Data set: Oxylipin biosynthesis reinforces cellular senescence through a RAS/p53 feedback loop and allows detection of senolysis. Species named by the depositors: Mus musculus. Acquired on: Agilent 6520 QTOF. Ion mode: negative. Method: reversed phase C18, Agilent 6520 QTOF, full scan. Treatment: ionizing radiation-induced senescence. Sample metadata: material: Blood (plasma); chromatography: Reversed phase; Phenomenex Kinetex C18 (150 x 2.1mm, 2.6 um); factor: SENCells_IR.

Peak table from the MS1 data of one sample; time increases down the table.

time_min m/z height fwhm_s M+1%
12.86 365.343 8.3e2 23 -
12.88 776.544 1.5e3 19 -
12.88 622.466 1.3e3 42 -
12.88 772.530 7.6e2 49 -
12.89 740.523 1.8e3 66 -
12.91 99.045 1.8e3 14 -
12.91 327.234 8.0e2 12 -
12.93 284.265 2.1e3 8 -
12.93 789.548 1.9e3 27 -
12.93 1036.992 1.1e3 41 -
12.95 814.559 2.2e3 33 53
12.95 220.147 1.1e3 18 -
12.96 80.966 8.4e2 8 -
12.96 75.008 7.6e2 16 -
12.98 802.561 1.1e3 57 -
12.98 362.943 1.1e3 19 -
12.98 255.157 8.3e2 10 -
13.01 235.120 1.7e3 12 -
13.01 268.952 8.6e2 26 -
13.03 352.213 2.2e3 15 -
13.03 281.248 1.4e3 93 -
13.03 218.932 1.3e3 20 -
13.03 680.033 1.0e3 15 -
13.03 530.951 9.6e2 15 -
13.05 89.024 7.5e2 16 -
13.08 313.148 1.8e3 5 -
13.08 761.578 1.3e3 18 -
13.08 249.963 1.1e3 8 -
13.08 774.543 7.9e2 54 -
13.11 115.039 7.7e2 38 -
13.13 309.169 8.3e2 25 -
13.13 840.575 8.0e2 46 -
13.16 192.115 1.4e3 12 -
13.16 741.529 1.1e3 25 -
13.16 703.512 8.5e2 18 -
13.18 216.934 1.5e3 28 -
13.18 865.579 1.5e3 33 -
13.18 241.141 8.0e2 9 -
13.18 300.098 7.9e2 21 -
13.20 109.066 8.5e2 13 -
